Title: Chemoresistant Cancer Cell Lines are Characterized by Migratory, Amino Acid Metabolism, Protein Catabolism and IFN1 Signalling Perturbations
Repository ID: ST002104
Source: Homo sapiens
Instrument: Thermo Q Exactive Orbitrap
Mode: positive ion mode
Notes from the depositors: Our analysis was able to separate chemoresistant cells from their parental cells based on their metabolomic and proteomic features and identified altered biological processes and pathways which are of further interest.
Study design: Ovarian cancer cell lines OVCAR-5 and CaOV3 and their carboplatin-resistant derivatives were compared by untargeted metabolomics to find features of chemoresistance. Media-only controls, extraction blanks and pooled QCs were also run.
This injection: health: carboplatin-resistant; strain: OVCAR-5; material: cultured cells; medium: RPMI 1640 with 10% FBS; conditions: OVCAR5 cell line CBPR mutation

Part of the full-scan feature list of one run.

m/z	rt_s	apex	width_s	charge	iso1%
362.0834	827	4.3e6	15	-	-
258.1096	828	1.6e9	15	1	9
448.1753	828	3.7e6	10	-	-
537.1954	830	8.5e6	10	1	25
183.0864	831	1.7e7	14	1	10
258.0813	831	1.1e7	15	-	-
462.1712	831	4.8e6	10	1	22
309.1293	832	1.3e7	15	1	14
284.1062	832	4.3e6	15	-	-
205.0684	834	7.0e7	20	1	8
130.9665	846	4.1e6	104	-	-
284.0798	847	2.6e7	17	1	11
234.9184	850	7.7e6	33	-	-
132.0664	852	7.0e8	7	1	6
114.0552	852	5.3e6	10	-	-
86.0600	853	4.8e6	10	-	-
132.0837	855	6.5e7	4	-	-
132.0721	856	1.3e8	10	-	-
90.0549	857	1.4e7	5	-	-
128.9537	859	3.9e7	20	-	-
168.9460	859	7.3e6	18	-	-
132.0871	860	3.9e7	15	-	-
132.0374	860	1.5e7	15	-	-
132.0767	862	5.2e9	15	1	4
131.3120	862	6.0e6	7	-	-
133.0739	862	5.4e7	15	1	3
358.2446	862	4.9e6	11	-	-
132.0684	863	4.4e7	9	-	-
114.0664	863	1.0e7	15	-	-
136.0484	863	8.6e6	10	-	-
176.0405	863	7.8e6	11	-	-
154.0588	864	3.0e7	10	1	5
263.1461	865	4.1e7	11	-	-
132.0931	865	2.1e7	11	-	-
132.1185	865	1.5e7	8	-	-
132.8470	865	6.2e6	9	-	-
87.0789	865	4.8e6	16	-	-
132.0615	867	1.3e7	10	-	-
132.0975	867	9.8e6	5	-	-
164.0297	868	3.8e6	11	-	-
132.1151	869	1.1e7	6	-	-
374.0366	869	6.8e6	14	-	-
129.0660	870	1.3e8	9	1	6
308.0909	871	1.1e8	14	1	12
120.0657	871	2.9e7	11	-	-
330.0728	871	2.4e7	13	-	-
156.0769	871	1.6e7	49	-	-
352.0548	871	9.5e6	13	1	15
315.1426	872	2.3e7	8	1	11
312.1316	873	6.5e6	8	-	-
184.1050	874	8.0e6	6	-	-
228.0376	875	4.0e6	14	-	-
184.0734	876	3.5e9	18	1	5
206.0553	876	1.6e8	16	1	6
389.1207	876	3.8e6	12	-	-
367.1391	877	6.7e7	10	1	12
124.9997	877	1.0e7	22	-	-
262.0507	877	9.8e6	24	-	-
98.9840	877	5.7e6	17	-	-
213.0985	877	4.5e6	36	-	-
266.0104	877	4.4e6	15	-	-
386.1184	877	4.1e6	16	-	-
86.0965	877	3.7e6	12	-	-
184.0868	878	1.4e7	17	-	-
185.3403	878	4.0e6	5	-	-
90.0551	879	2.6e7	24	1	5
184.0564	879	2.6e7	18	-	-
264.0136	879	1.0e7	17	-	-
184.1400	879	8.2e6	20	-	-
184.0038	879	5.6e6	15	-	-
94.0622	880	4.2e6	11	-	-
184.1005	881	1.1e7	15	-	-
184.0512	882	1.2e7	10	-	-
285.9955	882	6.0e6	15	-	-
184.0369	882	5.0e6	21	-	-
146.0925	887	3.2e7	11	-	-
198.0976	887	4.5e6	15	-	-
184.0463	888	1.5e7	4	-	-
184.1058	888	1.2e7	8	-	-
242.0769	888	6.8e6	13	1	11
203.0527	892	5.8e7	21	-	-
244.0794	894	3.8e6	22	-	-
383.0412	896	5.8e6	9	-	-
147.0765	897	4.9e8	12	1	6
130.0500	897	2.4e8	12	1	6
212.0952	897	4.5e7	39	-	-
102.0551	897	1.1e7	12	1	6
170.0425	897	9.5e6	14	-	-
204.0560	897	4.0e6	22	1	24
148.0605	898	4.4e8	12	1	6
192.0244	898	3.4e7	14	-	-
169.0585	898	1.8e7	13	1	6
271.9647	898	1.8e7	15	-	-
191.0403	898	8.6e6	15	1	7
273.9617	898	6.1e6	15	-	-
318.9696	898	5.7e6	40	-	-
134.0449	898	5.2e6	13	-	-
154.0744	898	5.0e6	12	-	-
389.8787	898	4.7e6	15	-	-
136.0639	898	4.1e6	12	-	-
230.1862	899	2.7e7	9	1	13
176.0554	899	2.4e7	13	-	-
198.0374	899	1.9e7	11	1	7
154.0873	899	1.3e7	11	-	-
234.0769	899	8.0e6	23	-	-
361.0590	899	5.1e6	9	-	-
387.8819	899	4.7e6	15	-	-
158.0449	899	4.5e6	12	-	-
214.0062	900	2.0e7	13	1	7
249.9828	900	1.2e7	14	1	6
329.9233	900	7.2e6	14	-	-
331.9204	900	5.5e6	14	-	-
447.8380	900	4.5e6	15	-	-
320.9665	900	4.0e6	33	1	13
445.8406	900	4.0e6	15	-	-
376.9282	901	4.1e6	25	-	-
701.4928	903	6.7e6	154	-	-
90.0551	908	6.8e6	10	-	-
258.8177	910	6.8e6	35	-	-
192.1384	910	5.2e6	10	1	17
212.0432	911	1.1e7	10	1	5
146.1177	914	1.2e7	7	1	9
122.0813	915	1.4e7	16	1	4
134.0449	916	7.2e6	10	-	-
130.1592	917	7.7e6	11	1	9
178.0088	917	4.7e6	9	-	-
249.0540	917	4.0e6	14	-	-
257.9491	917	3.9e6	9	-	-
133.0609	918	8.9e6	11	-	-
397.1652	923	8.3e6	12	1	19
256.8207	927	1.4e7	37	-	-
138.9065	928	2.0e7	52	-	-
196.8652	928	1.9e7	38	-	-
198.8623	928	1.9e7	36	-	-
314.7793	928	1.6e7	32	-	-
140.9036	928	1.3e7	54	-	-
254.8236	928	1.1e7	35	-	-
312.7822	928	1.0e7	33	-	-
316.7763	928	1.0e7	31	-	-
430.6966	928	7.5e6	29	-	-
372.7378	929	8.3e6	32	-	-
432.6937	929	7.5e6	29	-	-
374.7348	929	6.9e6	31	-	-
200.8593	929	6.4e6	37	-	-
490.6526	929	4.7e6	28	-	-
488.6556	929	4.1e6	28	-	-
434.6907	929	3.9e6	29	-	-
370.7408	930	4.6e6	31	-	-
296.8132	932	5.7e6	25	-	-
294.8161	932	4.4e6	26	-	-
351.2503	932	2.4e7	130	1	11
178.8991	932	1.2e7	25	-	-
238.8547	932	8.7e6	26	-	-
236.8576	932	8.4e6	26	-	-
180.8961	932	7.4e6	26	-	-
126.0221	932	5.0e6	10	-	-
169.9860	932	4.8e6	10	-	-
302.8293	933	8.5e6	20	-	-
304.8263	933	7.1e6	21	-	-
244.8708	934	1.0e7	19	-	-
120.9405	934	9.5e6	26	-	-
284.8632	934	8.1e6	7	-	-
246.8677	934	7.1e6	18	-	-
362.2413	934	7.0e6	57	2	40
330.8501	934	3.9e6	7	-	-
475.3256	935	2.4e7	124	1	27
186.9123	935	1.3e7	9	-	-
350.8348	935	7.2e6	5	-	-
249.1573	935	7.1e6	41	1	15
286.8602	935	5.5e6	6	-	-
328.8529	935	4.9e6	6	-	-
352.8317	935	4.7e6	6	-	-
188.9093	935	4.5e6	7	-	-
474.8362	935	3.8e6	5	-	-
292.8763	936	1.9e7	6	1	2
226.9047	936	1.7e7	6	-	-
270.8945	936	9.2e6	6	-	-
354.8766	936	9.1e6	6	-	-
500.8598	936	8.1e6	6	-	-
332.8691	936	8.1e6	6	-	-
228.9016	936	5.1e6	6	-	-
332.8947	936	4.2e6	6	-	-
398.8403	937	6.6e6	5	-	-
438.8595	937	5.2e6	6	-	-
522.8419	937	5.0e6	6	-	-
584.8419	937	4.8e6	5	-	-
668.8245	937	4.7e6	6	1	11
376.8587	937	4.7e6	6	-	-
690.8055	937	3.9e6	6	-	-
606.8243	937	3.8e6	6	-	-
416.8771	937	3.7e6	6	-	-
106.9717	941	9.5e6	55	-	-
176.1031	941	8.2e6	11	1	8
259.0250	941	4.1e6	81	-	-
274.9347	944	1.2e7	47	-	-
446.8454	945	1.2e7	36	-	-
118.0613	945	3.7e6	12	-	-
380.8749	946	1.6e7	38	-	-
570.8472	946	1.0e7	34	1	9
822.7939	946	4.9e6	31	-	-
402.8823	947	1.7e7	40	1	6
129.9570	947	5.1e6	51	-	-
842.8023	948	3.7e6	29	-	-
234.9178	949	8.2e7	47	-	-
296.9181	949	3.9e7	47	1	4
464.8831	949	1.9e7	38	-	-
654.8293	949	8.6e6	33	-	-
274.9102	950	4.8e7	44	-	-
526.8838	950	3.5e7	39	1	8
548.8658	950	2.1e7	35	-	-
610.8652	950	1.9e7	34	-	-
800.8117	950	1.6e7	33	-	-
486.8660	950	1.4e7	36	1	9
884.7940	950	1.1e7	31	1	16
442.9010	950	1.1e7	39	-	-
1136.7423	950	7.1e6	31	1	21
1220.7257	950	5.6e6	29	1	26
128.9536	951	3.4e8	54	-	-
168.9461	951	8.7e7	49	-	-
318.9000	951	4.0e7	42	-	-
716.8294	951	1.8e7	33	-	-
778.8296	951	1.3e7	34	-	-
1030.7776	951	7.4e6	30	-	-
1052.7600	951	6.6e6	30	-	-
192.0327	951	5.9e6	32	1	9
1114.7598	951	5.8e6	29	-	-
906.7763	951	3.9e6	30	-	-
212.9359	953	1.3e7	47	-	-
424.8640	953	9.9e6	36	-	-
694.8473	954	1.7e7	35	-	-
738.8117	954	6.0e6	32	1	13
508.8468	954	5.2e6	34	-	-
358.8931	954	4.3e6	34	-	-
968.7763	955	7.7e6	29	1	20
592.8332	955	3.8e6	32	-	-
340.8817	956	3.1e7	38	-	-
862.8119	956	7.2e6	34	-	-
552.8095	956	4.7e6	32	-	-
676.8109	956	4.3e6	32	-	-
208.9385	956	3.9e6	41	-	-
358.9186	957	1.6e7	45	-	-
380.9005	958	3.2e7	42	-	-
632.8473	958	1.8e7	34	-	-
946.7941	958	7.3e6	32	-	-
758.8202	958	4.4e6	27	-	-
747.8298	958	3.9e6	29	-	-
252.9283	959	1.6e7	43	-	-
705.8386	961	3.8e6	31	-	-
226.9044	971	1.1e7	16	-	-
416.8768	971	4.8e6	14	-	-
668.8240	971	4.7e6	13	1	9
562.8597	971	3.8e6	15	-	-
164.9301	972	2.2e7	18	-	-
186.9120	972	1.5e7	17	-	-
500.8595	972	3.7e6	17	-	-
142.9482	973	1.8e7	18	-	-
270.8942	973	3.7e6	15	-	-
266.8968	974	6.4e6	17	-	-
351.7519	975	1.0e7	115	-	-
584.8418	975	4.7e6	15	-	-
178.9928	996	4.0e6	10	-	-
156.0769	998	2.9e7	142	1	8
324.8455	1003	2.1e7	217	-	-
233.9148	1004	8.2e7	258	-	-
235.9129	1004	7.1e7	253	-	-
194.8858	1004	4.3e6	250	-	-
236.9170	1013	4.1e6	218	-	-
322.8473	1014	1.7e7	207	-	-
104.1072	1014	8.2e6	61	-	-
413.7779	1015	4.1e6	145	-	-
242.6420	1030	1.1e7	20	2	29
234.0770	1031	1.9e7	23	-	-
203.0527	1034	6.3e7	16	1	7
244.0791	1035	8.4e6	16	1	10
383.1158	1036	4.6e6	14	-	-
212.0952	1037	8.5e7	62	1	7
307.0832	1037	1.5e7	13	2	28
613.1587	1037	1.2e7	15	1	28
214.0908	1042	4.0e6	43	1	8
337.1716	1049	8.2e6	25	1	16
679.5108	1058	1.1e7	256	-	-
453.3436	1065	4.7e7	274	-	-
194.1024	1065	2.0e7	39	1	8
304.1614	1065	1.1e7	13	1	13
373.2331	1065	1.1e7	335	1	22
326.8437	1065	9.8e6	198	-	-
188.1758	1065	8.7e6	217	-	-
147.9836	1065	7.1e6	287	-	-
176.0918	1065	6.4e6	33	-	-
237.9111	1077	1.7e7	255	-	-
454.3468	1077	1.3e7	265	-	-
470.3702	1077	9.1e6	265	-	-
105.9537	1077	8.0e6	298	-	-
192.8876	1077	5.1e6	236	-	-
146.9804	1082	1.5e8	309	-	-
103.9555	1082	1.7e7	309	1	3
145.9854	1082	1.5e7	298	-	-
228.1790	1082	6.1e6	260	-	-
131.1180	1083	1.5e7	69	1	7
144.9822	1098	3.3e8	313	-	-
160.9015	1112	4.2e6	100	-	-
230.9902	1125	4.5e6	16	-	-
212.8424	1129	4.3e6	12	-	-
174.8866	1129	3.8e6	11	-	-
250.0509	1130	1.5e7	83	1	9
491.2996	1131	6.9e6	60	1	34
376.7877	1137	5.0e6	45	-	-
94.9298	1138	2.3e7	64	-	-
232.8417	1138	5.5e6	46	-	-
178.8734	1140	1.2e7	52	-	-
359.2372	1140	8.5e6	68	-	-
314.7872	1140	4.5e6	46	-	-
276.8315	1141	6.4e6	47	-	-
176.8754	1141	5.7e7	53	-	-
338.8319	1142	4.2e6	48	-	-
359.7389	1156	4.0e6	67	-	-
680.5140	1165	4.7e6	258	-	-
121.9663	1204	5.5e6	370	-	-
340.2593	1208	1.4e8	254	2	43
322.0768	1213	5.8e6	7	1	13
175.1442	1227	5.3e6	15	1	8
203.1504	1240	2.3e7	15	1	9
189.1599	1249	1.6e7	13	1	11
133.0972	1270	7.9e7	14	1	6
116.0707	1270	3.7e7	14	1	6
115.0867	1272	9.8e6	14	1	6
246.1811	1272	5.5e6	12	1	12
161.1285	1285	3.6e6	12	1	8
130.0864	1315	7.4e6	14	1	6
147.1128	1316	3.7e7	14	1	7
137.0711	1346	4.8e7	62	1	8
175.1348	1390	3.7e6	25	-	-
175.1190	1391	5.1e8	27	1	6
386.2066	1391	5.6e6	27	-	-
349.2304	1393	4.1e6	17	1	14
219.1088	1394	7.5e6	23	1	8
185.1273	1396	7.2e6	25	-	-
176.1159	1396	5.1e6	28	-	-
324.8456	1620	1.6e7	31	-	-
413.7782	1620	6.6e6	24	1	9
130.9667	1621	1.6e7	9	-	-
132.9648	1621	7.1e6	9	1	3
326.8438	1621	6.7e6	31	1	6
212.0951	1624	1.5e8	192	1	8
308.0910	1625	6.9e6	12	1	11
288.2532	1630	1.1e7	27	1	20
276.1957	1631	9.2e6	33	1	26
279.1591	1631	4.3e6	20	1	18
340.2593	1638	2.9e8	45	2	41
232.1906	1642	3.9e6	25	-	-
400.2444	1644	4.9e6	36	1	23
453.3436	1645	6.1e8	33	1	27
679.5108	1645	2.4e8	33	1	42
696.5375	1645	6.5e7	32	1	44
383.2173	1645	4.1e6	33	1	27
470.3702	1646	2.3e8	31	1	28
475.3256	1646	6.5e6	29	1	27
498.4015	1646	5.5e6	31	1	35
227.1754	1648	2.7e8	38	1	13
701.4927	1650	1.1e7	25	1	45
681.5168	1651	2.4e7	34	1	18
724.5693	1651	3.9e6	30	-	-
453.8452	1652	1.2e7	39	-	-
272.2332	1657	4.4e6	38	-	-
351.2503	1661	3.8e6	23	-	-
341.7638	1663	5.7e6	43	-	-
105.9537	1676	5.8e6	8	-	-
105.9537	1683	1.1e7	7	-	-
145.0016	1684	5.2e6	8	-	-
145.0044	1697	7.2e6	11	-	-
144.9664	1702	4.1e6	16	-	-
144.9381	1714	4.2e6	23	-	-
144.9664	1717	5.1e6	9	-	-
145.0064	1718	4.2e6	13	-	-
145.0011	1722	8.8e6	8	-	-
330.1236	1722	7.8e6	76	1	20
144.9662	1725	5.7e6	8	-	-
145.0258	1727	3.9e6	25	-	-
144.9870	1732	2.6e7	98	-	-
146.9853	1733	1.1e7	39	-	-
144.9632	1733	8.1e6	16	-	-
123.9645	1733	7.3e6	69	-	-
224.9144	1733	5.2e6	47	-	-
226.9127	1733	4.5e6	59	-	-
145.9854	1734	7.2e7	121	-	-
121.9663	1734	1.6e7	74	-	-
242.8804	1734	3.8e6	98	-	-
144.9939	1734	1.6e7	99	-	-
144.9666	1734	5.4e6	21	-	-
147.9774	1735	5.9e6	90	-	-
144.9822	1737	1.6e9	120	-	-
146.9803	1738	7.3e8	120	1	5
475.3256	1739	6.3e6	80	-	-
103.9555	1740	8.1e7	113	-	-
145.0282	1740	5.0e6	53	-	-
105.9537	1741	3.7e7	53	1	3
147.0030	1742	3.9e6	7	-	-
145.9791	1745	1.3e7	95	-	-
144.9389	1745	4.0e6	26	-	-
146.9608	1749	3.8e6	16	-	-
